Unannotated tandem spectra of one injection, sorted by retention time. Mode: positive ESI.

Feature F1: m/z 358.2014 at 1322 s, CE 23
152.9908 (74) / 191.1069 (66) / 358.2009 (100)

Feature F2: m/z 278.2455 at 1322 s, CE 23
54.0517 (14) / 203.0700 (17) / 278.2450 (100)

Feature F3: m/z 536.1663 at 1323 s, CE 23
95.1305 (28) / 137.8494 (29) / 141.9884 (25) / 158.1667 (30) / 247.8153 (36) / 281.0508 (49) / 299.0622 (100) / 415.0385 (41) / 503.1077 (34)

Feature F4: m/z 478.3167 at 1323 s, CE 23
60.9214 (90) / 129.9427 (82) / 150.9605 (96) / 226.7504 (91) / 311.2150 (98) / 320.7932 (93) / 364.1969 (100) / 418.6830 (93)

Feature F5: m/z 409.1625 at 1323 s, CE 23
94.1001 (4) / 122.8844 (4) / 186.8330 (4) / 252.8689 (4) / 313.8959 (4) / 318.7928 (11) / 336.8044 (5) / 409.1620 (100)

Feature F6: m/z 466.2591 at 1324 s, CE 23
121.0919 (95) / 124.8482 (89) / 145.9967 (100) / 239.0986 (94) / 358.9532 (89)

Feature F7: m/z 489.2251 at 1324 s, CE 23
113.0092 (1) / 139.9807 (1) / 173.0293 (1) / 400.0079 (1) / 418.9933 (1) / 476.3011 (1) / 489.2246 (100)

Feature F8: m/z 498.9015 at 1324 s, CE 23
122.1029 (21) / 173.2006 (21) / 226.9518 (41) / 290.6916 (21) / 391.3049 (24) / 432.8367 (20) / 475.4009 (100) / 481.3741 (28)

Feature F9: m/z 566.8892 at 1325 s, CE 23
74.0822 (77) / 100.0001 (73) / 223.7749 (78) / 226.9510 (100) / 407.2039 (78)

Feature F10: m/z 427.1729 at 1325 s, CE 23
79.9041 (3) / 119.8407 (3) / 178.9506 (3) / 194.0673 (3) / 216.7733 (3) / 287.3008 (3) / 402.8150 (3) / 427.1723 (100)

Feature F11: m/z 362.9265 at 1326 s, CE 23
53.0091 (100) / 57.0015 (73) / 97.9036 (73) / 277.8568 (79)

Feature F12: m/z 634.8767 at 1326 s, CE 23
175.9542 (90) / 340.6630 (96) / 397.3617 (100) / 496.2071 (92)

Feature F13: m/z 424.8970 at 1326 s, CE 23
81.0699 (100) / 83.0975 (77) / 101.0074 (71) / 132.1076 (88) / 332.9014 (88) / 381.2711 (76)

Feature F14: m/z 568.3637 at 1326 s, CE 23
64.9334 (86) / 77.9330 (73) / 106.1033 (72) / 257.9343 (75) / 332.7202 (71) / 408.2647 (78) / 420.3298 (71) / 471.9210 (79) / 485.5150 (100)

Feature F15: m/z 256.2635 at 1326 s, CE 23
256.0457 (1) / 256.1850 (1) / 256.2635 (100)

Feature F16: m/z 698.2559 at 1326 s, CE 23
221.0839 (56) / 226.9392 (40) / 239.0949 (63) / 295.1032 (66) / 299.0609 (42) / 369.1228 (100) / 483.3875 (40)

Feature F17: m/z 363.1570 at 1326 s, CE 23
50.4600 (4) / 55.1369 (4) / 63.5962 (4) / 73.7391 (4) / 86.2838 (3) / 93.7328 (4) / 96.8081 (4) / 106.1926 (4) / 108.3395 (4) / 121.8103 (3) / 149.4251 (4) / 158.9637 (4) / 363.1569 (100)

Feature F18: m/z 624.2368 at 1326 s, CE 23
70.0886 (52) / 202.0656 (100) / 215.1073 (58) / 235.7863 (58) / 317.3421 (61) / 395.8204 (57) / 396.6687 (60) / 579.4301 (55)

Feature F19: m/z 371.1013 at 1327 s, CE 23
50.0652 (24) / 79.9193 (26) / 145.9869 (25) / 205.9289 (25) / 285.0110 (27) / 330.2948 (30) / 355.0697 (100) / 368.9458 (25)

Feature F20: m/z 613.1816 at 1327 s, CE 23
146.1549 (35) / 225.8727 (38) / 356.0731 (59) / 357.0677 (74) / 358.0678 (100)

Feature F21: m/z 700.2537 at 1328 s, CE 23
77.8833 (90) / 85.0843 (99) / 91.9542 (90) / 239.0947 (80) / 423.2635 (100) / 637.0372 (90) / 638.3152 (87)

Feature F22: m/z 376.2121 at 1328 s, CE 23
58.9089 (15) / 58.9605 (16) / 157.1443 (19) / 191.0354 (17) / 195.8310 (15) / 201.9582 (15) / 231.7360 (16) / 285.7771 (16) / 376.2118 (100)

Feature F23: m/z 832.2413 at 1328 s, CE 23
123.9213 (6) / 149.0449 (10) / 221.0850 (15) / 226.9521 (7) / 239.0953 (15) / 281.0518 (13) / 299.0625 (27) / 355.0703 (100) / 359.0286 (10) / 415.0378 (16) / 429.0893 (15) / 503.1080 (6) / 647.5984 (7) / 668.8813 (6) / 719.3157 (6) / 777.8832 (5) / 787.2919 (7) / 825.8069 (6)

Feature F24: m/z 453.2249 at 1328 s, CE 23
73.9881 (6) / 165.0735 (6) / 235.1968 (7) / 348.3130 (6) / 396.1268 (6) / 443.7783 (7) / 453.2241 (100)

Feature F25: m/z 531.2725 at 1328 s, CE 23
56.3251 (8) / 72.3394 (8) / 95.0384 (7) / 149.2875 (7) / 153.6761 (9) / 486.4858 (6) / 531.2722 (100)

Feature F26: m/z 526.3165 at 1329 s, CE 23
139.1256 (93) / 151.8900 (90) / 215.9526 (99) / 305.3786 (100) / 440.4570 (90)

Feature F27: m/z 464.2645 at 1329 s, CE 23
125.1031 (100) / 165.8432 (99) / 221.1070 (98) / 306.7568 (90)

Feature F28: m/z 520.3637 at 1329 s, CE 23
65.0046 (90) / 104.9831 (91) / 169.9812 (100) / 241.9383 (95)

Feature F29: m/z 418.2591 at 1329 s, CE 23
112.9958 (80) / 116.1579 (82) / 134.8613 (87) / 304.1103 (100) / 384.0225 (89) / 407.1289 (78)

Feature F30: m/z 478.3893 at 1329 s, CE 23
56.5586 (90) / 65.2283 (90) / 66.6396 (89) / 79.3059 (85) / 80.9410 (87) / 82.4630 (85) / 91.7959 (94) / 106.8188 (81) / 109.7887 (100) / 320.6110 (90)

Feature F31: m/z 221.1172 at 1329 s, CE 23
62.9682 (6) / 64.9707 (6) / 90.9767 (20) / 165.9329 (5) / 171.1202 (6) / 221.1173 (100)

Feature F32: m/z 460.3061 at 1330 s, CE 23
55.7867 (82) / 76.7877 (94) / 78.7769 (93) / 94.8571 (77) / 129.8104 (72) / 146.7060 (84) / 171.4312 (100) / 192.2283 (86) / 270.0775 (90)

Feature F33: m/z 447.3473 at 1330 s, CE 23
51.0537 (45) / 73.9664 (33) / 88.9012 (34) / 109.0489 (32) / 199.2241 (31) / 245.8598 (36) / 290.2843 (38) / 359.7635 (37) / 378.9442 (33) / 429.1457 (100) / 436.9183 (39)

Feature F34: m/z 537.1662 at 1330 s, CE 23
83.9137 (85) / 91.0163 (100) / 92.0046 (91) / 139.8760 (82) / 227.7375 (88) / 304.6964 (84) / 330.2751 (96) / 390.0173 (87) / 432.7379 (97) / 445.3918 (97) / 475.3965 (93)

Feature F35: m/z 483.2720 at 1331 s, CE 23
77.9162 (59) / 190.9591 (72) / 447.7382 (70) / 467.3585 (100)

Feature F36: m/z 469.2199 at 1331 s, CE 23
57.9736 (6) / 272.8380 (6) / 277.0605 (6) / 345.1593 (6) / 347.3019 (6) / 419.8283 (6) / 469.2197 (100)

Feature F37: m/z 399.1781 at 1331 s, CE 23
116.1073 (1) / 134.1176 (1) / 167.1456 (1) / 280.1312 (1) / 361.7085 (1) / 399.1777 (100)

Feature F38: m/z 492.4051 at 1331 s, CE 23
59.0783 (75) / 79.8933 (78) / 96.0853 (85) / 173.8492 (81) / 403.1202 (88) / 463.3879 (100)

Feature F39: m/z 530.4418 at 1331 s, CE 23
57.7772 (84) / 58.4834 (84) / 60.6536 (100) / 104.5285 (83) / 135.3412 (79) / 151.7292 (99) / 164.3544 (88) / 195.6765 (86) / 293.9724 (87)

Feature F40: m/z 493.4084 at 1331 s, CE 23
102.9288 (100) / 179.8596 (94) / 208.1988 (83) / 444.8574 (96)

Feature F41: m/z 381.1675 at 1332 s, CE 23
90.0391 (2) / 94.8620 (1) / 194.8055 (2) / 263.0656 (2) / 381.1672 (100)

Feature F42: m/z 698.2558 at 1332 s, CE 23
105.8601 (84) / 143.1077 (95) / 144.9179 (81) / 400.3247 (94) / 405.1451 (84) / 476.7462 (81) / 529.9717 (100)

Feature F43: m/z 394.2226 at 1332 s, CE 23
100.9136 (100) / 114.1359 (86) / 180.9720 (89) / 183.8159 (85) / 197.0730 (90) / 206.1850 (91) / 289.0002 (98)

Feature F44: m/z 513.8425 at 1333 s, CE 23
117.1339 (88) / 327.0625 (95) / 401.3281 (90) / 408.0472 (100)

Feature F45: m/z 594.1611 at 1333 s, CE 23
76.0926 (57) / 89.9066 (66) / 159.0468 (70) / 202.0657 (100) / 330.1121 (69)

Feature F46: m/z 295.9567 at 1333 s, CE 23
56.0661 (88) / 90.9767 (100) / 99.9624 (88) / 102.0093 (93)

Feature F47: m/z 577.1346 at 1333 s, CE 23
66.0921 (20) / 111.9936 (19) / 138.0265 (24) / 149.8673 (22) / 220.2082 (26) / 238.7820 (22) / 239.0954 (26) / 355.0700 (28) / 355.3548 (29) / 499.4949 (24) / 532.4632 (23) / 577.1337 (100)

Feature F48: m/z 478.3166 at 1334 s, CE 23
76.9660 (93) / 220.1341 (88) / 223.2327 (100) / 273.1986 (96) / 367.8308 (88)

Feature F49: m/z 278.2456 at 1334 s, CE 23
82.0765 (42) / 93.0410 (41) / 220.0212 (49) / 245.9487 (39) / 278.2460 (100)

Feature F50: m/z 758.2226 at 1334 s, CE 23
92.0176 (4) / 149.0451 (13) / 165.1655 (4) / 167.0555 (11) / 184.0737 (9) / 221.0843 (19) / 225.0429 (13) / 239.0948 (22) / 264.9291 (4) / 271.1895 (3) / 281.0506 (35) / 292.6992 (3) / 294.0550 (4) / 295.1041 (10) / 299.0616 (100) / 341.0184 (8) / 355.0700 (48) / 359.0276 (42) / 359.7670 (4) / 415.0360 (41) / 429.0876 (61) / 474.8698 (3) / 475.0034 (5) / 503.1071 (60) / 504.1104 (5) / 758.2280 (6)

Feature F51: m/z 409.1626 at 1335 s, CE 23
81.8964 (7) / 176.1472 (7) / 318.7937 (12) / 345.9762 (8) / 357.9925 (7) / 409.1613 (100)

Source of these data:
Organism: Homo sapiens
Instrument: Thermo Orbitrap Exploris 240
Preparation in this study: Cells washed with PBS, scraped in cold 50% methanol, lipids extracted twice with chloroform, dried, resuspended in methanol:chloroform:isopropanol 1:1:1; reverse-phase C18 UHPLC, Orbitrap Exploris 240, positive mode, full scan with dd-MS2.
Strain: HFF-hTERT fibroblasts
Time: 72 hours post infection
Material: cultured fibroblast cells
Treatment: HCMV infection (TB40/E-GFP)
Title: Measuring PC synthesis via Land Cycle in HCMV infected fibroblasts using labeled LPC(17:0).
